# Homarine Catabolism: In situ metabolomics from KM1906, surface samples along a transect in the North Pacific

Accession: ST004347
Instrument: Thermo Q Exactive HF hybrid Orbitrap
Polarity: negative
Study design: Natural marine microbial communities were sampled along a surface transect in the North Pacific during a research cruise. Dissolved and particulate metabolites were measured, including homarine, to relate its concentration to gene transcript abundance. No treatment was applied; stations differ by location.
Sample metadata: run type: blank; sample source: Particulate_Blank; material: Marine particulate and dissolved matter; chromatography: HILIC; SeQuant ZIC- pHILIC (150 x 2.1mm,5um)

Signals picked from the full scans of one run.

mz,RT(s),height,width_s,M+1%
173.083,925,1.0e5,13,-
116.024,925,1.0e5,9,-
119.024,925,9.2e4,12,-
216.089,925,8.7e4,7,-
172.062,925,8.5e4,5,-
84.019,925,8.4e4,5,-
94.029,925,8.4e4,7,-
225.089,925,8.4e4,4,-
67.029,925,8.4e4,11,-
108.056,925,8.3e4,9,-
134.071,925,8.2e4,11,-
97.040,925,8.2e4,13,-
133.040,925,8.0e4,22,-
98.035,925,7.9e4,6,-
158.046,925,7.7e4,8,-
140.046,925,7.6e4,9,-
201.078,925,7.4e4,7,-
146.035,925,7.3e4,19,-
138.030,925,7.0e4,10,-
89.013,925,6.9e4,8,-
164.046,925,6.8e4,6,-
94.004,925,6.8e4,5,-
150.030,925,6.0e4,5,-
123.019,925,5.7e4,12,-
228.088,925,5.2e4,8,-
113.034,925,5.0e4,10,-
104.024,925,4.1e4,6,-
188.057,925,4.0e4,7,-
171.067,926,2.6e5,11,-
141.000,926,1.7e5,67,-
138.066,926,1.4e5,10,-
75.007,926,1.2e5,7,-
202.073,926,1.0e5,7,-
125.035,926,9.7e4,9,-
258.921,926,8.1e4,21,-
96.056,926,7.8e4,35,-
111.019,926,7.4e4,9,-
206.163,926,6.6e4,16,-
152.046,926,6.6e4,7,-
165.077,926,6.0e4,8,-
200.094,926,6.0e4,5,-
160.062,927,6.0e4,10,-
87.008,927,5.9e4,71,-
200.057,927,5.9e4,4,-
230.967,927,5.7e4,25,-
135.067,927,5.2e4,8,-
264.943,927,5.0e4,13,-
212.018,928,8.6e4,29,-
263.912,928,7.5e4,28,-
134.985,928,6.3e4,103,-
311.169,928,6.1e4,58,-
227.267,928,8.2e4,27,-
203.936,928,5.8e4,12,-
310.898,929,5.2e4,11,-
61.116,929,4.5e4,5,-
192.976,929,3.9e4,5,-
200.986,930,4.5e4,14,-
103.039,931,5.2e4,44,-
146.024,931,5.0e4,14,-
157.086,931,4.0e4,8,-
257.948,932,4.8e4,14,-
154.968,932,4.5e4,12,-
256.423,932,3.9e4,6,-
94.963,933,1.4e5,20,-
99.925,933,8.9e4,28,-
258.944,933,7.5e4,19,-
184.062,933,7.2e4,14,-
196.910,933,5.0e4,18,-
151.039,934,4.4e4,10,-
166.952,936,4.2e4,12,-
214.080,938,2.9e5,55,-
61.017,938,2.3e5,15,-
113.035,938,7.3e4,24,-
140.046,938,6.9e4,18,-
195.947,938,6.7e4,15,-
133.059,938,5.2e4,24,-
180.957,939,6.7e4,5,-
121.051,942,2.7e5,22,-
185.083,942,5.6e4,14,-
131.035,943,2.6e5,19,-
134.035,943,2.5e5,9,-
171.067,943,2.3e5,9,-
159.067,943,1.9e5,9,-
122.035,943,1.8e5,12,-
133.051,943,1.7e5,9,-
186.078,943,1.6e5,4,-
146.035,943,6.7e4,5,-
82.040,944,2.0e5,21,-
94.963,944,9.6e4,5,-
152.046,944,8.3e4,25,-
84.019,944,7.3e4,14,-
184.062,944,6.6e4,19,-
164.082,944,5.5e4,12,-
127.050,944,5.2e4,5,-
220.944,944,5.1e4,28,-
283.630,945,4.5e4,38,-
200.986,946,5.4e4,6,-
166.952,946,4.9e4,13,-
230.955,946,4.8e4,11,-
135.970,946,4.4e4,21,-
174.974,947,8.4e4,30,-
69.008,947,7.3e4,18,-
82.029,947,2.8e5,23,-
66.009,947,2.3e5,10,-
107.024,947,2.2e5,14,-
143.107,947,2.0e5,91,-
65.997,947,2.0e5,11,-
95.024,947,1.9e5,10,-
110.035,947,1.6e5,14,-
232.924,947,1.1e5,5,-
94.963,947,9.8e4,9,-
135.055,947,8.0e4,19,-
123.019,947,5.8e4,19,-
110.043,947,5.6e4,14,-
191.093,947,4.5e4,11,-
120.019,947,4.4e4,8,-
116.949,948,8.5e4,15,-
263.912,948,7.5e4,7,-
119.024,948,6.8e4,19,-
148.112,948,5.6e4,41,-
325.184,948,4.3e4,10,-
112.998,948,4.2e4,7,-
258.921,949,5.2e4,9,-
74.958,949,4.3e4,5,-
227.058,950,3.9e4,12,-
162.066,951,1.5e5,21,-
212.240,951,6.9e4,18,-
300.924,951,5.1e4,7,-
136.051,952,3.2e5,9,-
105.045,952,2.7e5,13,-
75.007,952,1.1e5,24,-
202.073,952,1.0e5,25,-
138.030,952,5.0e4,6,-
203.093,952,4.8e4,7,-
135.067,952,4.4e4,6,-
146.035,953,5.9e4,10,-
127.050,953,4.4e4,5,-
128.967,953,3.9e4,5,-
98.035,954,5.9e4,8,-
183.067,954,5.8e4,8,-
257.948,954,4.4e4,8,-
180.957,956,7.7e4,24,-
164.939,957,6.4e4,79,-
61.969,958,5.1e4,13,-
74.958,958,4.9e4,10,-
94.931,959,4.3e4,10,-
192.951,960,8.3e4,13,-
72.992,960,4.1e4,5,-
111.055,963,1.6e5,8,-
110.043,963,5.8e4,7,-
61.036,963,5.4e4,30,-
258.944,963,4.5e4,6,-
138.066,964,1.4e5,9,-
216.089,964,6.2e4,6,-
237.124,964,5.8e4,30,-
150.030,964,4.6e4,6,-
210.078,964,4.4e4,5,-
140.046,964,4.4e4,7,-
227.057,964,4.0e4,8,-
61.001,965,2.8e5,21,-
283.630,965,4.3e4,18,-
156.908,966,7.6e4,28,-
118.932,966,7.5e4,36,-
93.017,966,7.0e4,13,-
214.933,966,5.6e4,15,-
194.970,966,5.3e4,32,-
75.008,967,1.2e5,23,-
115.003,967,6.8e4,45,-
118.926,968,1.8e5,33,-
212.017,968,8.6e4,28,-
103.039,968,4.4e4,5,-
168.948,969,4.0e4,15,-
114.933,970,3.2e5,31,-
273.883,970,1.6e5,19,-
176.895,970,6.6e4,21,-
220.944,970,6.1e4,9,-
196.903,971,2.5e5,25,-
256.236,971,1.3e5,32,-
350.860,971,9.0e4,11,-
122.035,972,3.2e5,3,-
192.911,972,3.1e5,26,-
133.051,972,3.1e5,4,-
171.067,972,3.0e5,4,-
81.045,972,2.8e5,8,-
107.024,972,2.7e5,5,-
175.062,972,2.6e5,4,-
95.024,972,2.5e5,5,-
66.009,972,2.3e5,4,-
186.078,972,2.3e5,4,-
159.067,972,2.2e5,4,-
162.066,972,2.2e5,5,-
110.035,972,2.1e5,10,-
99.925,972,2.1e5,28,-
121.040,972,2.0e5,5,-
147.067,972,2.0e5,4,-
124.051,972,2.0e5,4,-
177.078,972,1.9e5,4,-
189.078,972,1.8e5,5,-
93.008,972,1.8e5,4,-
202.073,972,1.7e5,7,-
108.019,972,1.6e5,5,-
149.046,972,1.6e5,6,-
190.073,972,1.5e5,4,-
90.009,972,1.5e5,5,-
187.062,972,1.5e5,7,-
198.078,972,1.4e5,14,-
138.066,972,1.4e5,16,-
133.040,972,1.4e5,4,-
161.046,972,1.4e5,5,-
173.046,972,1.3e5,4,-
119.024,972,1.2e5,16,-
135.055,972,1.2e5,5,-
146.035,972,1.2e5,5,-
172.062,972,1.2e5,13,-
116.024,972,1.2e5,5,-
67.029,972,1.1e5,46,-
152.046,972,1.0e5,18,-
123.019,972,9.2e4,22,-
99.019,972,8.7e4,16,-
161.082,972,8.6e4,24,-
94.029,972,8.5e4,35,-
98.035,972,8.2e4,7,-
316.890,972,7.7e4,24,-
165.077,972,7.5e4,10,-
135.030,972,6.6e4,6,-
120.019,972,6.1e4,16,-
93.017,972,6.0e4,89,-
139.050,972,4.0e4,6,-
195.947,973,5.2e4,4,-
114.973,973,4.9e4,13,-
270.889,974,5.2e4,10,-
214.080,975,2.9e5,88,-
141.000,975,1.6e5,5,-
227.265,975,8.8e4,47,-
228.070,975,6.5e4,95,-
258.921,975,6.3e4,26,-
180.957,975,6.1e4,7,-
216.853,976,7.7e4,17,-
103.039,976,5.2e4,8,-
164.082,976,4.8e4,9,-
61.017,976,1.1e5,6,-
211.281,976,8.6e4,41,-
274.881,976,7.4e4,25,-
114.935,976,7.2e4,101,-
138.987,976,5.1e4,21,-
337.906,977,7.4e4,63,-
237.124,977,5.1e4,12,-
139.937,977,4.6e4,6,-
84.019,977,4.5e4,12,-
258.944,978,5.5e4,8,-
283.630,978,4.1e4,5,-
209.009,979,2.0e5,17,-
212.131,979,1.1e5,6,-
141.965,979,8.0e4,45,-
134.987,979,6.1e4,5,-
325.185,979,4.9e4,10,-
263.912,980,7.6e4,14,-
112.998,980,6.2e4,21,-
166.061,980,4.7e4,10,-
165.019,981,1.4e5,16,-
146.024,981,5.6e4,22,-
174.954,981,4.8e4,18,-
264.412,981,4.5e4,5,-
123.545,981,4.1e4,21,-
164.046,982,5.7e4,19,-
108.056,982,5.7e4,10,-
192.976,982,5.1e4,7,-
235.121,982,4.3e4,8,-
94.992,983,6.2e4,5,-
100.039,983,5.1e4,32,-
221.445,983,4.7e4,8,-
113.035,983,4.4e4,10,-
216.089,985,6.9e4,14,-
311.169,985,6.1e4,21,-
184.062,985,5.8e4,15,-
154.968,985,5.8e4,5,-
123.901,985,5.4e4,4,-
72.992,985,5.3e4,15,-
139.050,985,4.1e4,7,-
227.201,986,5.9e4,18,-
227.057,987,6.3e4,28,-
206.163,987,5.5e4,42,-
250.922,987,5.3e4,16,-
227.263,988,7.3e4,14,-
232.924,988,7.1e4,44,-
148.112,990,6.9e4,54,-
103.039,990,4.4e4,8,-
82.029,991,2.6e5,9,-
122.035,991,2.1e5,17,-
107.024,991,1.8e5,4,-
75.007,991,1.3e5,16,-
138.030,991,5.5e4,5,-
96.056,991,5.1e4,18,-
150.030,991,4.5e4,5,-
139.937,992,5.4e4,14,-
157.011,993,8.2e4,17,-
134.986,993,4.6e4,17,-
241.923,993,4.4e4,5,-
92.049,994,1.9e5,50,-
193.973,995,1.1e5,146,-
78.918,995,6.5e4,34,-
180.957,995,5.9e4,33,-
146.035,995,5.2e4,15,-
188.954,995,7.3e4,65,-
105.935,995,5.0e4,12,-
288.958,995,4.7e4,5,-
264.943,996,5.8e4,26,-
114.973,997,5.3e4,16,-
165.040,998,5.4e4,7,-
281.249,999,4.1e4,11,-
212.235,1000,1.2e5,24,-
212.017,1000,8.4e4,33,-
142.962,1000,7.6e4,108,-
135.035,1001,4.1e4,11,-
146.035,1002,7.5e4,17,-
113.034,1002,4.8e4,5,-
89.013,1003,6.9e4,10,-
110.939,1003,5.5e4,14,-
134.984,1004,5.4e4,37,-
258.944,1004,5.3e4,32,-
122.035,1007,1.8e5,14,-
149.962,1007,1.6e5,287,-
94.992,1007,5.7e4,28,-
198.078,1008,8.2e4,5,-
112.936,1008,7.6e4,24,-
225.089,1008,6.5e4,9,-
194.970,1008,5.8e4,17,-
129.055,1008,5.8e4,53,-
201.078,1008,5.6e4,11,-
161.082,1008,5.6e4,11,-
220.944,1009,6.0e4,35,-
158.016,1009,4.1e4,5,-
251.921,1010,4.3e4,5,-
123.476,1010,4.0e4,8,-
117.018,1011,7.6e4,20,-
123.499,1011,3.9e4,24,-
174.078,1012,4.6e4,9,-
139.937,1012,4.5e4,12,-
100.984,1013,2.4e5,418,-
135.035,1013,5.2e4,14,-
228.933,1014,6.0e4,10,-
93.019,1014,5.1e4,8,-
230.967,1015,5.2e4,18,-
230.955,1015,4.0e4,8,-
108.056,1015,8.2e4,10,-
178.061,1015,5.6e4,13,-
61.017,1016,2.1e5,6,-
212.240,1016,6.5e4,12,-
184.937,1016,4.8e4,23,-
122.035,1017,1.9e5,6,-
214.933,1017,7.0e4,13,-
150.030,1017,6.6e4,9,-
165.077,1017,6.0e4,6,-
113.034,1017,4.8e4,7,-
133.059,1017,4.7e4,8,-
116.019,1017,4.6e4,18,-
129.030,1017,4.2e4,8,-
264.943,1017,4.0e4,7,-
72.992,1018,5.6e4,24,-
61.009,1018,5.2e4,12,-
157.000,1019,5.8e4,65,-
172.007,1019,4.7e4,5,-
212.873,1020,7.1e4,59,-
94.003,1020,5.7e4,9,-
61.036,1020,5.5e4,21,-
140.046,1020,5.4e4,12,-
325.185,1020,5.4e4,54,-
92.966,1020,4.5e4,26,-
112.998,1020,4.4e4,23,-
211.281,1021,7.7e4,25,-
221.943,1021,7.4e4,8,-
129.055,1021,6.7e4,26,-
174.954,1021,5.9e4,27,-
78.918,1021,5.8e4,19,-
72.008,1021,4.6e4,13,-
87.019,1021,3.9e4,7,-
213.074,1022,3.2e5,8,-
212.017,1022,8.4e4,30,-
263.912,1022,7.1e4,6,-
200.953,1022,5.1e4,4,-
138.986,1022,4.7e4,7,-
227.267,1023,6.8e4,32,-
99.019,1024,6.8e4,15,-
134.071,1024,6.2e4,17,-
123.019,1024,6.0e4,21,-
139.050,1024,5.7e4,18,-
94.029,1024,5.5e4,23,-
210.078,1024,5.5e4,15,-
71.013,1024,4.9e4,10,-
75.008,1024,1.3e5,46,-
185.083,1024,6.4e4,17,-
164.046,1024,6.1e4,26,-
96.056,1024,6.1e4,20,-
105.935,1024,5.5e4,33,-
193.073,1024,4.2e4,5,-
185.154,1026,4.2e4,9,-
296.898,1027,5.5e4,9,-
136.051,1028,3.1e5,6,-
92.024,1028,3.0e5,11,-
150.066,1028,2.6e5,5,-
